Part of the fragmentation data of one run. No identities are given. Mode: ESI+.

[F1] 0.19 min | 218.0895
84.049|0.238
84.998|0.125
96.052|0.066
108.943|0.081
123.063|0.073
126.941|0.066
138.022|0.080
144.063|1.000
145.069|0.102
162.950|0.052
189.990|0.074
190.953|0.069
192.012|0.073
200.873|0.043

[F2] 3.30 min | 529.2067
135.061|0.088
136.067|0.240
140.074|0.091
146.045|0.094
146.102|0.085
160.068|0.080
166.161|0.089
181.086|0.091
210.126|0.107
243.932|0.102
248.101|0.137
258.081|0.080
263.117|0.155
265.127|0.187
272.170|0.102
277.127|0.147
285.104|0.101
286.130|0.094
286.990|0.080
303.115|0.077
310.154|0.081
321.120|1.000
322.123|0.168
323.125|0.083
338.151|0.088
339.138|0.115
350.060|0.091
359.854|0.094
366.147|0.089
368.156|0.077
378.163|0.099
404.882|0.099
444.657|0.099
485.215|0.081
501.217|0.126
512.894|0.081

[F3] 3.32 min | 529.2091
107.038|0.129
134.990|0.129
136.066|0.325
146.052|0.129
173.861|0.112
235.069|0.127
248.102|0.258
248.147|0.133
249.088|0.127
260.098|0.121
265.044|0.106
265.126|0.260
268.024|0.139
277.128|0.188
285.097|0.112
292.135|0.137
293.141|0.141
303.129|0.115
311.005|0.137
313.102|0.123
321.119|1.000
322.122|0.141
323.132|0.106
338.139|0.235
353.180|0.112
375.928|0.141
377.108|0.123
385.008|0.102
389.907|0.106
395.173|0.198
396.176|0.102
440.170|0.121
441.197|0.106
468.144|0.129
484.184|0.196
502.204|0.106

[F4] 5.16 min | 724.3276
116.898|0.069
203.058|0.066
261.144|0.065
262.252|0.066
262.897|0.055
264.999|0.053
283.019|0.217
320.245|0.060
320.269|0.072
332.091|0.067
335.181|0.065
340.986|0.061
353.031|0.057
366.096|0.061
402.719|0.067
404.202|0.055
409.159|0.103
425.175|0.059
427.062|0.467
428.061|0.055
429.059|0.055
437.897|0.056
441.219|0.076
442.932|0.062
443.736|0.058
445.072|1.000
445.159|0.065
446.074|0.138
447.075|0.117
448.156|0.061
455.208|0.060
554.797|0.061
555.894|0.055
560.026|0.057
706.323|0.084
724.321|0.127

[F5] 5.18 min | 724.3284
127.136|0.113
158.127|0.139
189.083|0.134
199.108|0.128
213.035|0.095
261.105|0.128
265.013|0.143
279.151|0.091
317.277|0.093
318.748|0.104
320.247|0.102
334.269|0.143
335.178|0.104
352.904|0.115
409.182|0.102
412.878|0.102
425.851|0.095
427.058|0.907
427.144|0.115
428.066|0.169
445.073|1.000
446.069|0.457
458.654|0.108
458.790|0.154
463.040|0.121
524.963|0.130
538.628|0.093
559.974|0.125
586.857|0.128
592.249|0.097
617.281|0.097
633.212|0.125
680.420|0.095
706.316|0.095
722.289|0.093
724.330|0.344

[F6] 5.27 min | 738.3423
138.068|0.102
139.118|0.121
205.048|0.160
239.121|0.142
254.816|0.115
255.059|0.102
268.060|0.104
283.006|0.125
291.062|0.119
314.771|0.110
315.106|0.115
318.262|0.100
331.381|0.137
336.273|0.112
342.867|0.160
359.860|0.146
360.829|0.133
362.827|0.190
366.129|0.102
367.781|0.104
427.066|0.402
427.111|0.179
445.013|0.106
445.069|1.000
445.110|0.306
446.075|0.169
447.072|0.188
449.031|0.104
469.220|0.112
506.118|0.121
512.093|0.152
553.397|0.108
570.706|0.110
626.336|0.115
671.330|0.112
721.344|0.179

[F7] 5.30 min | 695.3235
104.095|0.091
133.093|0.096
134.093|0.091
152.083|0.120
161.123|0.104
173.136|0.095
185.024|0.095
186.126|0.116
201.116|0.111
203.134|0.086
207.088|0.102
215.173|0.089
216.174|0.086
217.175|0.089
225.166|0.091
242.106|0.095
298.846|0.091
304.991|0.098
311.110|0.088
330.781|0.088
337.096|0.088
364.059|0.102
366.791|0.093
421.143|0.093
428.714|0.084
429.217|0.098
437.123|0.098
449.866|0.095
470.888|0.112
504.885|0.100
517.039|0.129
533.278|0.132
534.265|0.102
534.292|0.114
566.762|0.105
695.326|1.000

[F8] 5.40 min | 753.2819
109.089|0.111
138.896|0.088
173.060|0.107
175.140|0.129
194.010|0.118
293.049|0.109
315.057|0.088
316.042|0.101
321.048|0.096
332.772|0.096
339.050|0.088
353.139|0.094
363.214|0.099
372.743|0.109
376.803|0.088
377.799|0.111
378.719|0.111
414.689|0.107
415.863|0.103
428.974|0.167
429.900|0.105
430.729|0.092
432.713|0.099
433.717|0.126
443.162|0.090
455.139|0.099
461.123|0.096
463.206|0.090
568.576|0.124
622.149|0.124
628.213|0.096
674.438|0.120
695.322|1.000
696.324|0.201
697.330|0.308
712.300|0.113

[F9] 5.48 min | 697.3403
145.040|0.041
152.111|0.040
170.858|0.044
171.105|0.049
178.124|0.047
185.127|0.038
201.119|0.038
217.184|0.038
235.051|0.037
259.075|0.046
259.199|0.037
260.206|0.052
261.212|0.036
300.781|0.040
351.252|0.044
353.260|0.042
354.916|0.045
357.170|0.038
381.899|0.042
405.271|0.047
432.832|0.036
471.125|0.036
471.177|0.042
532.784|0.054
535.286|0.103
537.285|0.037
551.762|0.036
605.142|0.049
617.009|0.038
617.073|0.037
627.163|0.045
637.034|0.038
657.047|0.041
694.654|0.038
695.323|0.072
697.339|1.000

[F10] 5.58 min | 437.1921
107.074|0.059
109.085|0.081
111.068|0.083
119.090|0.092
121.079|0.079
123.047|0.092
128.068|0.089
129.990|0.083
135.043|0.114
143.074|0.059
145.090|0.061
147.012|0.089
164.921|0.071
171.024|0.087
175.088|0.119
189.004|0.069
211.041|0.068
219.093|0.078
228.063|0.068
228.977|0.106
254.041|0.074
286.990|0.086
295.085|0.059
301.070|0.125
301.954|0.058
313.215|0.087
327.233|0.066
328.154|0.099
329.925|0.059
337.675|0.084
362.669|0.079
366.206|0.066
379.169|0.066
408.177|0.111
435.268|0.074
437.192|1.000

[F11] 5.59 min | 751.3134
119.073|0.112
125.022|0.094
140.060|0.125
167.069|0.102
197.107|0.100
218.822|0.159
295.146|0.118
296.949|0.094
306.771|0.088
337.104|0.090
354.918|0.129
373.842|0.098
374.740|0.108
381.755|0.161
382.789|0.100
405.167|0.135
411.207|0.112
427.719|0.088
429.730|0.092
432.693|0.347
437.190|1.000
437.240|0.112
437.335|0.112
438.190|0.520
438.662|0.104
439.201|0.139
441.064|0.092
453.144|0.125
470.845|0.108
485.706|0.171
498.141|0.130
501.301|0.090
521.211|0.104
553.730|0.102
561.018|0.088
749.361|0.125

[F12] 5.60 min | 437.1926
85.965|0.049
95.041|0.049
132.047|0.062
136.918|0.068
138.900|0.060
161.012|0.049
174.006|0.090
203.171|0.061
207.094|0.058
208.955|0.044
211.035|0.058
214.095|0.085
223.844|0.065
246.097|0.093
263.077|0.054
272.019|0.091
292.115|0.040
299.131|0.042
303.119|0.062
305.130|0.083
307.189|0.077
382.738|0.056
389.139|0.077
418.678|0.061
433.349|0.040
435.330|0.081
437.192|1.000

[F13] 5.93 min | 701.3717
119.073|0.052
121.090|0.076
152.103|0.046
161.126|0.051
163.049|0.058
169.031|0.043
175.106|0.058
229.061|0.060
245.227|0.086
246.232|0.051
248.235|0.045
281.114|0.042
293.209|0.042
319.160|0.048
323.154|0.044
338.280|0.057
379.301|0.047
387.265|0.051
389.312|0.052
398.123|0.045
426.668|0.042
433.147|0.045
472.784|0.050
475.259|0.045
486.111|0.046
491.099|0.056
529.101|0.057
539.324|0.046
540.317|0.091
590.982|0.051
640.450|0.043
667.318|0.055
672.504|0.049
683.285|0.050
692.105|0.042
701.371|1.000

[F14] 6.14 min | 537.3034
104.094|0.275
104.114|0.060
105.096|0.059
106.097|0.057
115.017|0.037
121.090|0.043
132.089|0.134
133.096|0.047
139.100|0.062
145.093|0.049
157.091|0.078
178.105|0.052
185.032|0.045
187.079|0.035
199.161|0.039
222.869|0.046
224.052|0.039
238.133|0.044
243.206|0.040
252.210|0.042
254.143|0.050
261.221|0.054
269.217|0.052
303.196|0.049
308.923|0.048
318.188|0.036
344.190|0.038
350.980|0.044
351.203|0.037
359.104|0.048
375.246|0.042
387.952|0.038
411.159|0.048
452.045|0.038
488.389|0.058
537.305|1.000

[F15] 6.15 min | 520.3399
86.083|0.085
95.073|0.076
104.094|0.247
109.087|0.073
124.990|0.148
134.095|0.068
147.973|0.080
171.022|0.062
172.893|0.100
177.119|0.060
183.190|0.054
184.066|1.000
185.078|0.175
185.124|0.069
211.055|0.075
216.988|0.053
242.280|0.086
245.228|0.058
258.852|0.058
263.187|0.065
284.943|0.071
286.963|0.058
288.926|0.062
297.230|0.082
337.106|0.075
352.068|0.069
357.167|0.058
385.852|0.080
391.098|0.090
407.212|0.092
428.723|0.069
431.267|0.073
456.778|0.061
502.353|0.060
507.238|0.060
520.348|0.151

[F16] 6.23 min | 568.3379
76.999|0.149
86.078|0.094
104.094|0.174
132.976|0.151
137.042|0.145
162.041|0.106
170.988|0.115
184.066|1.000
185.071|0.128
196.062|0.099
196.851|0.128
219.007|0.138
220.056|0.126
223.874|0.142
224.999|0.096
256.051|0.101
301.906|0.108
336.125|0.096
337.096|0.165
344.825|0.142
357.149|0.101
401.872|0.103
411.260|0.158
415.127|0.108
431.250|0.099
442.660|0.096
452.823|0.101
458.947|0.138
479.133|0.099
502.049|0.172
507.283|0.135
510.251|0.119
513.301|0.209
526.125|0.101
529.038|0.112
565.391|0.216

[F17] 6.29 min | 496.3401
86.085|0.168
107.910|0.175
124.992|0.162
125.991|0.135
142.924|0.091
177.999|0.131
184.066|1.000
185.076|0.137
187.106|0.102
205.153|0.102
219.072|0.109
236.140|0.157
236.984|0.115
239.232|0.095
268.128|0.151
270.797|0.098
271.135|0.098
310.778|0.126
324.033|0.113
333.044|0.177
338.805|0.120
339.039|0.095
348.240|0.146
355.208|0.109
366.955|0.093
369.053|0.091
369.137|0.091
379.169|0.104
388.731|0.089
391.145|0.095
399.783|0.102
404.802|0.093
405.142|0.089
423.794|0.111
439.841|0.109
464.800|0.089

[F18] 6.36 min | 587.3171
127.035|0.075
133.093|0.115
159.907|0.100
171.123|0.066
173.013|0.092
185.069|0.097
194.221|0.089
216.920|0.066
230.148|0.097
259.075|0.092
266.243|0.102
280.107|0.099
281.200|0.078
285.080|0.079
293.208|0.091
303.981|0.084
313.271|0.089
314.884|0.081
324.147|0.070
328.900|0.086
338.267|0.071
352.224|0.068
388.405|0.083
418.128|0.092
425.260|0.084
430.115|0.081
431.286|0.097
444.259|0.097
459.696|0.086
468.286|0.075
487.295|0.081
501.046|0.075
542.643|0.083
584.148|0.084
585.273|0.123
587.319|1.000

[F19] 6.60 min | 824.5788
59.932|0.032
86.085|0.061
104.095|0.132
133.999|0.034
168.024|0.036
184.073|0.036
231.901|0.032
270.314|0.117
343.192|0.043
424.220|0.042
445.127|0.042
445.267|0.226
446.277|0.124
446.329|0.034
456.438|0.046
471.251|0.033
478.302|0.046
480.923|0.048
482.360|0.034
483.354|0.034
496.275|0.040
504.261|0.042
504.342|1.000
504.447|0.042
505.345|0.485
505.409|0.036
505.449|0.036
506.349|0.051
513.232|0.032
515.320|0.033
529.225|0.031
530.346|0.031
560.214|0.032
589.311|0.034
723.983|0.032
803.199|0.034

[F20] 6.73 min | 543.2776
98.083|0.144
123.030|0.117
123.069|0.151
130.923|0.162
131.980|0.153
133.075|0.113
133.093|0.126
134.992|0.110
137.056|0.101
147.006|1.000
148.007|0.176
165.018|0.590
178.147|0.113
184.068|0.171
190.011|0.108
191.098|0.106
196.862|0.106
198.909|0.124
209.084|0.164
244.991|0.110
261.973|0.115
265.139|0.113
267.153|0.126
291.225|0.117
309.178|0.144
333.270|0.097
343.189|0.110
371.163|0.214
397.227|0.131
401.245|0.106
409.194|0.115
452.197|0.108
467.220|0.153
480.287|0.115
541.342|0.115
543.274|0.106

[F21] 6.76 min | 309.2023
81.067|0.187
90.019|0.174
105.059|0.118
107.038|0.100
111.031|0.091
118.073|0.165
119.079|0.078
119.879|0.080
125.047|0.098
132.093|0.154
134.060|0.116
136.888|0.071
136.937|0.122
137.050|1.000
137.090|0.100
138.051|0.102
138.084|0.136
139.057|0.143
146.095|0.080
147.109|0.111
165.102|0.127
169.087|0.089
170.089|0.098
171.115|0.116
175.101|0.111
180.073|0.107
189.137|0.100
193.087|0.062
203.174|0.138
207.120|0.116
225.097|0.089
230.027|0.065
231.171|0.067
231.792|0.060
249.194|0.116
296.301|0.076

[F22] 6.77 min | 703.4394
135.068|0.054
169.038|0.063
194.013|0.067
228.126|0.057
299.059|0.060
343.191|0.056
344.179|0.077
358.354|0.081
362.366|0.065
363.209|1.000
363.253|0.160
363.885|0.054
364.213|0.313
365.206|0.054
367.252|0.054
388.731|0.060
397.235|0.074
406.973|0.054
435.101|0.059
440.947|0.073
445.271|0.065
510.753|0.071
513.222|0.059
513.781|0.068
528.177|0.060
529.178|0.062
530.244|0.063
530.354|0.109
557.046|0.083
557.365|0.071
561.135|0.071
579.239|0.062
591.203|0.058
636.386|0.060
647.165|0.065
660.505|0.065

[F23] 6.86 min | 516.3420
51.930|0.123
80.929|0.102
81.053|0.093
86.083|0.116
104.063|0.112
104.096|0.380
104.113|0.098
115.070|0.092
135.043|0.123
146.971|0.356
164.984|0.079
173.084|0.111
176.981|0.090
184.070|0.107
187.013|0.100
257.902|0.123
277.956|0.081
278.079|0.081
284.027|0.121
294.890|0.093
311.304|0.090
339.189|0.088
341.201|0.090
347.206|0.083
368.717|0.081
371.049|0.100
371.159|0.093
372.966|0.083
385.177|0.098
447.298|0.085
457.268|1.000
458.181|0.081
458.272|0.416
459.280|0.107
483.101|0.081
516.336|0.133

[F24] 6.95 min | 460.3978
77.025|0.037
86.085|0.035
97.087|0.038
99.030|0.048
119.062|0.034
129.058|0.029
144.093|0.027
150.016|0.031
159.118|0.035
162.106|0.028
164.143|0.044
165.122|0.029
170.990|0.033
180.907|0.050
187.926|0.029
191.111|0.034
218.128|0.029
231.934|0.045
236.144|0.031
237.183|0.027
241.096|0.036
271.285|0.029
327.848|0.041
328.273|0.034
369.251|0.035
370.314|0.030
378.217|0.027
387.219|0.033
388.343|0.030
432.179|0.040
442.388|0.031
445.320|0.032
445.680|0.033
458.317|0.029
458.376|0.031
460.398|1.000

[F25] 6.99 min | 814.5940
143.976|0.089
145.980|0.085
211.911|0.104
294.310|0.112
295.310|0.127
312.319|0.175
337.116|0.097
338.102|0.094
347.784|0.107
349.268|1.000
350.277|0.504
351.297|0.142
363.350|0.100
365.141|0.087
389.259|0.092
392.290|0.100
413.730|0.120
425.297|0.105
445.271|0.304
446.268|0.097
447.134|0.114
447.281|0.162
448.310|0.135
466.180|0.087
466.327|0.626
466.382|0.114
467.327|0.275
469.939|0.089
476.716|0.089
488.307|0.736
489.310|0.265
511.307|0.094
512.333|0.105
583.370|0.087
647.046|0.089
768.637|0.090

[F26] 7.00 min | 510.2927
104.097|0.183
105.095|0.113
106.094|0.102
111.066|0.104
124.924|0.470
124.991|0.135
137.086|0.110
167.971|0.665
181.078|0.161
181.970|0.115
184.065|0.146
185.985|0.132
196.951|0.124
210.083|0.104
211.087|0.132
217.017|0.110
225.942|0.135
226.016|0.179
226.152|0.166
227.001|0.124
258.269|0.097
284.258|0.119
286.310|0.108
288.146|0.152
311.121|0.106
342.260|0.097
366.251|0.115
388.174|0.102
393.224|0.130
448.050|0.130
449.238|1.000
449.309|0.177
450.244|0.581
451.248|0.196
467.242|0.221
510.290|0.338

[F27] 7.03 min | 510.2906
104.091|0.087
124.926|0.102
135.071|0.077
142.938|0.090
147.065|0.104
167.971|0.413
168.974|0.100
180.955|0.077
182.980|0.075
185.992|0.090
201.119|0.092
211.032|0.085
224.868|0.077
225.083|0.084
226.015|0.097
239.143|0.117
337.094|0.110
342.982|0.072
356.765|0.112
359.047|0.070
387.220|0.089
393.228|0.065
401.175|0.065
414.823|0.090
415.467|0.069
419.170|0.065
438.492|0.069
447.210|0.080
449.239|1.000
450.245|0.161
451.249|0.127
451.298|0.065
463.053|0.100
469.250|0.104
490.394|0.069
510.291|0.157

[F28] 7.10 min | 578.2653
100.064|0.103
109.055|0.126
121.101|0.112
122.099|0.089
124.099|0.082
134.091|0.103
138.119|0.109
161.982|0.117
163.982|0.137
164.918|0.107
177.167|0.093
180.170|0.130
184.069|0.116
198.051|0.082
215.077|0.096
216.061|0.110
281.157|0.107
283.150|0.088
292.298|0.159
306.869|0.084
335.250|0.088
337.182|0.089
372.223|1.000
373.224|0.196
373.396|0.082
374.220|0.578
375.219|0.138
390.238|0.098
438.313|0.116
464.213|0.089
468.205|0.086
481.245|0.110
501.194|0.123
527.228|0.116
528.234|0.119
544.331|0.121

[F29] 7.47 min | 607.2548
108.987|0.055
174.040|0.089
198.965|0.093
250.077|0.073
268.112|0.053
304.821|0.080
307.262|0.060
323.186|0.054
340.109|0.054
353.098|0.060
377.126|0.054
445.224|0.076
446.209|0.060
449.230|0.061
460.170|0.058
462.296|0.060
473.210|0.062
474.202|0.116
488.212|0.058
491.231|0.056
503.243|0.121
506.320|0.069
519.235|0.282
519.296|0.053
519.339|0.053
520.236|0.058
546.606|0.076
547.238|0.286
548.257|0.102
579.257|0.281
580.266|0.173
581.263|0.066
589.238|0.070
605.225|0.073
605.436|0.054
607.255|1.000

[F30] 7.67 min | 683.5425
80.100|0.058
96.907|0.051
169.155|0.057
173.011|0.045
181.076|0.061
183.052|0.049
193.070|0.055
195.103|0.061
205.114|0.054
246.812|0.044
324.896|0.043
325.140|0.047
337.098|0.057
351.236|0.072
352.233|0.141
352.277|0.052
353.170|0.068
353.263|1.000
353.325|0.053
354.070|0.045
354.264|0.165
354.323|0.051
355.223|0.048
355.276|0.092
356.275|0.046
356.938|0.047
365.153|0.055
478.033|0.055
561.188|0.059
604.219|0.045
604.585|0.051
608.232|0.060
617.247|0.044
621.229|0.044
624.399|0.054
636.257|0.044

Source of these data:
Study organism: Porites
MS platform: maXis
Sample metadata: method: maXis QTOF
Project: Coral Interface Metabolomics
Tags: Coral
